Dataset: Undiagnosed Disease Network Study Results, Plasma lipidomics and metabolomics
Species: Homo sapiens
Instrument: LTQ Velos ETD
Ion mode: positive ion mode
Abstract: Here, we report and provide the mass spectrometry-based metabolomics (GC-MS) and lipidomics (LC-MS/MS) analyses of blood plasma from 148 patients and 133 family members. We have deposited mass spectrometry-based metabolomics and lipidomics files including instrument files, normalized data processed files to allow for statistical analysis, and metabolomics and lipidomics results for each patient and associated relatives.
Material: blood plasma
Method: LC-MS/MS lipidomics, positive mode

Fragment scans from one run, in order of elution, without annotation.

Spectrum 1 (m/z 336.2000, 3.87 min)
Top (over 50%): 318.2357	319.2436
Mid (5 to 20%): 97.1065	99.1058	109.0965	111.0600	113.0721	123.0234	131.1531	157.1523	169.1999	222.2103	236.2338	248.2964	273.2333	276.2509	277.1001	278.2498	291.1368	292.1639	294.1443	300.2476	301.2908	317.2820
Low (up to 5%): 125.1020	138.1379	191.9547	194.2256	205.1956	208.2443	218.2784	235.1068	274.2554	290.2982	304.2905	320.2273

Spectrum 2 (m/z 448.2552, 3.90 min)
Top (over 50%): 431.2320
High (20 to 50%): 169.0810	318.2768	355.7647	403.2662	413.1967	430.3149
Mid (5 to 20%): 97.0919	99.0152	101.0821	111.1277	113.0958	115.0952	123.1603	125.1246	127.1455	137.1132	141.0597	153.1765	155.1464	157.1577	165.2003	183.2085	187.1417	204.1522	229.2277	243.0242	273.3412	347.1348	371.3079	385.2946	388.3496	392.1353	395.2622	412.2713	429.3967

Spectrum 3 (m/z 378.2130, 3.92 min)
Top (over 50%): 99.1152	360.2453	361.1436
High (20 to 50%): 111.1377	113.0529	115.0598	123.0581	141.0871	157.1559	248.0483	337.2605	343.2446	355.2412
Mid (5 to 20%): 117.1170	125.0622	127.0346	139.0683	142.0464	155.1397	171.1157	219.2037	231.1465	257.2320	259.2585	270.9420	273.0829	275.1861	280.2025	286.8525	290.2587	295.2538	303.1256	315.3438	318.3046	332.3694	333.2128

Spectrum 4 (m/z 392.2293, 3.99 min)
Top (over 50%): 374.3829	375.1698
High (20 to 50%): 99.0128	113.0234	157.0247	357.1783
Mid (5 to 20%): 85.0842	101.0993	111.0820	115.0463	123.1434	127.1451	141.0944	149.0859	153.1091	169.0532	171.0788	187.2230	189.1781	215.1400	219.1908	262.1774	315.1169	317.2145	329.0639	332.1752	333.0983	334.2365	341.1670	346.4109	347.2128	351.1573	356.1989	369.1762	373.2522	384.1997

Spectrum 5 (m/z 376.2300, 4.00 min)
Top (over 50%): 157.0636	359.2118
High (20 to 50%): 99.0492	341.0973
Mid (5 to 20%): 97.1171	101.0909	111.0648	113.0622	115.1473	123.0841	127.0438	132.0878	141.0722	155.0468	169.0929	245.9916	299.1699	313.2276	331.2270	357.3849
Low (up to 5%): 109.1214	125.0772	139.0717	167.0674	171.1439	182.9193	215.1994	271.1738	301.1967	316.2335	320.2400

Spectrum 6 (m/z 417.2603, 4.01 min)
Top (over 50%): 401.2182
High (20 to 50%): 383.2639	400.3998
Mid (5 to 20%): 99.1212	111.1456	113.0421	123.1563	157.1047	169.0962	341.2118	355.0871	373.3136
Low (up to 5%): 125.1380	127.1708	137.1125	139.1606	195.1370	343.1931	358.2121	372.6782

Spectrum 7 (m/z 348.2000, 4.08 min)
Top (over 50%): 331.1665
High (20 to 50%): 313.1800	330.2341
Mid (5 to 20%): 97.0998	99.1075	111.0156	113.0822	127.0592	169.0350	185.1812	285.2543	288.2386	297.2158	303.1144	312.2012
Low (up to 5%): 123.1169	131.1336	155.1121	179.1472	183.2094	203.0895	229.1725	255.1845	271.1443	273.1364	304.0853

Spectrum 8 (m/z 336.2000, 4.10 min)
Top (over 50%): 318.1744	319.2228
Mid (5 to 20%): 97.0679	99.0648	101.1038	111.1340	113.1304	123.0988	125.1054	131.1214	141.0435	155.0209	178.2223	222.1916	236.2330	248.2339	276.2985	278.1775	290.2966	293.2939	300.3231	301.2469
Low (up to 5%): 109.1344	157.1001	189.0821	194.2019	204.1976	205.1238	206.2538	208.1859	214.1212	238.1705	269.1524	285.2044	292.1309	294.2998

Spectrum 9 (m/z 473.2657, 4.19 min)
Top (over 50%): 380.1504	455.2778	456.2658
High (20 to 50%): 380.8247
Mid (5 to 20%): 123.1356	137.0362	181.0614	197.1649	226.9968	253.2126	255.1678	267.1836	269.1742	271.1715	281.0773	283.1255	311.1674	313.1823	325.2124	341.1241	343.1772	357.1888	367.1310	369.1973	371.1700	385.3158	399.1438	413.2602	415.1687	417.2424	427.3188	429.1215	437.2355	438.2265	441.1949	454.3191

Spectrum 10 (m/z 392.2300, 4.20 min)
Top (over 50%): 374.2992	375.1801
High (20 to 50%): 99.0486	157.0741	357.1599	383.4277
Mid (5 to 20%): 101.1363	111.1302	115.1048	123.1204	125.1626	127.0211	131.0210	137.0692	139.0993	141.0814	149.0581	153.1339	169.0948	171.1779	183.1078	228.9184	262.2069	280.2617	315.1583	317.2788	329.0631	332.0922	333.1734	339.2367	341.1617	346.1902	351.2204	356.3012	373.2795	384.2877

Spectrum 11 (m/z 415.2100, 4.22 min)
Top (over 50%): 119.0609
High (20 to 50%): 295.1019
Mid (5 to 20%): 127.0210	133.0136	397.2550	398.2143	406.3366
Low (up to 5%): 91.0859	277.1951	279.2339	369.2621

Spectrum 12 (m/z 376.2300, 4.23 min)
Top (over 50%): 359.2000
High (20 to 50%): 99.0651	157.0433	341.1623	358.3441
Mid (5 to 20%): 97.0456	111.1448	113.0408	115.0725	132.0925	141.1018	169.1173	299.1178	301.0919
Low (up to 5%): 101.1127	109.0887	123.0602	125.1253	127.0819	153.0326	171.0906	313.2298	316.1907	331.2765	357.3078

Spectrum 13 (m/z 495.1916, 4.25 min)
Top (over 50%): 195.0424	439.1298	495.1917
High (20 to 50%): 313.1211	369.1838
Mid (5 to 20%): 165.0318	179.0474	181.0267	245.0945	283.1107	383.0669
Low (up to 5%): 127.0160	189.0318	209.0582

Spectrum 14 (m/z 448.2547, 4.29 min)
Top (over 50%): 355.7105
High (20 to 50%): 392.1124	431.2270
Mid (5 to 20%): 99.0602	115.0668	123.0628	141.0274	169.1344	318.1972	347.2306	371.2332	413.2226	429.4218	430.3659	442.1362
Low (up to 5%): 97.0446	109.1466	113.0635	157.0367	204.1559	273.2059	274.3073	385.1509	391.1413	403.2381	412.4007

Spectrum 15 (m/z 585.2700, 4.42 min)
Top (over 50%): 527.2188
High (20 to 50%): 532.3584
Mid (5 to 20%): 522.7581	567.2969
Low (up to 5%): 371.1754	523.6567	533.1682	539.2700

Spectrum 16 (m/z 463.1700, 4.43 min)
Top (over 50%): 407.1032
High (20 to 50%): 463.1651
Mid (5 to 20%): 275.0091	351.0406

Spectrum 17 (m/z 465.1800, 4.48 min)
Top (over 50%): 387.1822	409.1051	433.1070
Mid (5 to 20%): 392.9165	408.1441	447.2635
Low (up to 5%): 331.1131	377.1055	407.2297	455.9224

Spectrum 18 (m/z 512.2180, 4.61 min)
Top (over 50%): 495.2993
High (20 to 50%): 341.1781	450.5229
Mid (5 to 20%): 435.4374	453.4454	459.1559	477.3431	493.3983	494.4792	503.0706
Low (up to 5%): 297.1863	323.1133	452.2344	454.4832	462.3470	465.5411	467.3667	503.9161

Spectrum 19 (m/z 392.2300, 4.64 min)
Top (over 50%): 374.3095	375.2017
High (20 to 50%): 113.0867	157.0633	351.2650	357.2596
Mid (5 to 20%): 99.0289	111.1460	115.0684	123.1029	125.1431	127.1625	137.1562	141.1600	148.9985	153.0679	169.1667	171.1105	262.2065	279.2853	280.2461	329.2137	332.3443	333.2824	341.3022	347.2209	369.1883	373.3412
Low (up to 5%): 95.0733	131.0998	139.1337	155.0891	167.0883	315.1651	317.1746	348.3552

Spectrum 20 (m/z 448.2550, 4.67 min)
Top (over 50%): 355.7010
Mid (5 to 20%): 318.1149	347.1706	413.0664	430.3369	431.1917
Low (up to 5%): 169.1434	371.1586	403.3185

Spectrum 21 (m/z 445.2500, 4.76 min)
Top (over 50%): 113.0596	123.0415	183.0642	197.0790	255.1209	427.3196
High (20 to 50%): 123.0807	136.1682	153.0601	175.1112	237.1458	272.9687	311.2991	319.0481	340.8597	342.0917	362.0881	385.2433	393.9037	403.1711

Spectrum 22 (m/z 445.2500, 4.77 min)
Top (over 50%): 427.3008	428.3841
High (20 to 50%): 385.2760	429.0730
Mid (5 to 20%): 197.0781	211.2128	237.2272	255.1801	283.2151	286.8612	299.3063	311.3168	313.2155	315.2998	325.2370	357.2645	367.3136	369.3586	371.1882	381.3456	382.2698	383.2918	387.2105	389.1841	391.3016	400.3646	401.3251	403.3693	409.3639	410.3083	411.2642	417.3311	426.4092
Low (up to 5%): 181.1770	221.0443	341.2046

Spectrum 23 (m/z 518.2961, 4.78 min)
Top (over 50%): 501.3079
High (20 to 50%): 455.2494	483.2659	500.5948
Mid (5 to 20%): 123.1388	424.9594	441.2198	451.9698	456.1582	458.1768	499.7983	509.7634
Low (up to 5%): 169.0791	239.1127	345.3082	388.3643	465.1698	473.3248	482.4245

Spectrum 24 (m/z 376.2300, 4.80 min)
Top (over 50%): 359.1592
High (20 to 50%): 99.0452	157.0641	341.1746	358.3539
Mid (5 to 20%): 97.0338	111.1258	113.1137	115.0511	123.0402	169.1582	299.1857	313.1427	316.2438	320.1042	331.2296	357.2155
Low (up to 5%): 101.0142	109.0399	125.0581	127.0784	139.0917	141.0732	151.0768	171.1033	183.1812	211.0308	246.2192	301.1749	319.2415	325.3006

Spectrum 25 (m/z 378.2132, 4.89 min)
Top (over 50%): 99.0936	360.2662	361.1442
High (20 to 50%): 97.0686	101.1245	111.0676	112.9590	115.0423	141.0492	157.0770	343.0376	369.3320
Mid (5 to 20%): 85.1112	109.1143	123.1007	125.1220	137.1171	139.1513	142.0775	151.1952	155.1993	159.1300	171.0368	183.1923	191.0680	213.1995	231.2106	248.2001	287.2527	317.2500	318.1339	320.1878	327.1967	332.2361	333.1400	359.0901

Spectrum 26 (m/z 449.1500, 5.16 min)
Top (over 50%): 355.9555	393.0880
Mid (5 to 20%): 347.3963	356.7415

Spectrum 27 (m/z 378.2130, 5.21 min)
Top (over 50%): 99.1182	360.1824	361.2101	369.1609	369.8325	378.2164
High (20 to 50%): 97.0447	101.0652	113.1369	115.1271	123.0895	141.1019	157.0670	248.1378	318.0631	343.2067
Mid (5 to 20%): 85.1098	129.1447	139.1133	142.1572	159.0885	221.0037	248.7881	251.8759	274.2224	280.8056	290.2563	295.9512	320.2803	331.0953	332.2639	333.4024	334.2943	342.2629	345.9244	354.8935

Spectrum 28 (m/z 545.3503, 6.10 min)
Top (over 50%): 478.5067	527.4045
High (20 to 50%): 451.9081	470.3073	473.0363	499.4112	503.2256	526.4624	528.3804	538.9664
Mid (5 to 20%): 231.1727	253.1485	255.2762	273.9247	283.3289	299.2323	307.3483	359.3677	367.0251	372.1165	381.2960	383.2737	415.4630	423.9243	429.3029	437.3987	438.1936	439.3352	442.4051	457.4284	472.2842	483.1371	485.1281	490.9547	494.8877	509.5595

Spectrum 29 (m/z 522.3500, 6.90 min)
Top (over 50%): 184.0739
High (20 to 50%): 104.1071	185.0776	186.0783	522.3473
Mid (5 to 20%): 105.1104	504.3375

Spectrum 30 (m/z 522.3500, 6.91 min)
Top (over 50%): 504.3730
High (20 to 50%): 184.0601	503.4207
Mid (5 to 20%): 185.0708	186.0469
Low (up to 5%): 502.4444

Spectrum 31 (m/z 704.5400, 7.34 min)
Top (over 50%): 504.3173	505.2690
High (20 to 50%): 503.3497	686.5204
Mid (5 to 20%): 687.5139

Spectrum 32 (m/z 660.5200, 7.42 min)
Top (over 50%): 133.0863
High (20 to 50%): 134.0897	177.1126
Mid (5 to 20%): 90.0631	135.0901	178.1159	460.2844	461.2860
Low (up to 5%): 91.0635	131.0704	179.1169	221.1364

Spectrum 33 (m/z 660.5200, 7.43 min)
Top (over 50%): 460.3633	461.2939
High (20 to 50%): 459.3970	643.5334
Mid (5 to 20%): 641.9803	642.6741
Low (up to 5%): 177.1340

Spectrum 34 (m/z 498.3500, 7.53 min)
Top (over 50%): 184.0740
High (20 to 50%): 104.1072	185.0776	186.0784	498.3473
Mid (5 to 20%): 105.1104	479.3336	480.3366

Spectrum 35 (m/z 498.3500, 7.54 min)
Top (over 50%): 479.3763
High (20 to 50%): 184.0796	480.3152
Mid (5 to 20%): 104.1124	185.0702

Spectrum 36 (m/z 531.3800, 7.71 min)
Top (over 50%): 512.4223	513.3869
High (20 to 50%): 184.0388
Mid (5 to 20%): 185.0538
Low (up to 5%): 186.0945	390.3520	511.4969

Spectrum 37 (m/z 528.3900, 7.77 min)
Top (over 50%): 184.0738
High (20 to 50%): 104.1071	528.3946
Mid (5 to 20%): 510.3837

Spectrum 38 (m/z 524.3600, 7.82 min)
Top (over 50%): 506.3401
High (20 to 50%): 184.0596	505.3969
Mid (5 to 20%): 185.0688	186.0553
Low (up to 5%): 504.3914

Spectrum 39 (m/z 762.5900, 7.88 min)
Top (over 50%): 548.3409	549.2996
High (20 to 50%): 547.3485	744.5524
Mid (5 to 20%): 745.5689

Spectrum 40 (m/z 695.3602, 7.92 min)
Top (over 50%): 652.6196	686.7087
High (20 to 50%): 635.3733	637.4132	677.7759
Mid (5 to 20%): 295.2749	309.2429	363.2590	381.2782	415.3612	449.1447	451.3256	453.3940	456.2149	463.2125	507.2498	509.3596	521.4426	537.3964	539.4711	565.3143	568.9707	577.3794	581.3549	591.5540	595.4399	607.4787	621.4068	636.3887	651.5334	657.0632	659.0886	665.2137	676.9579	678.6418	687.4279
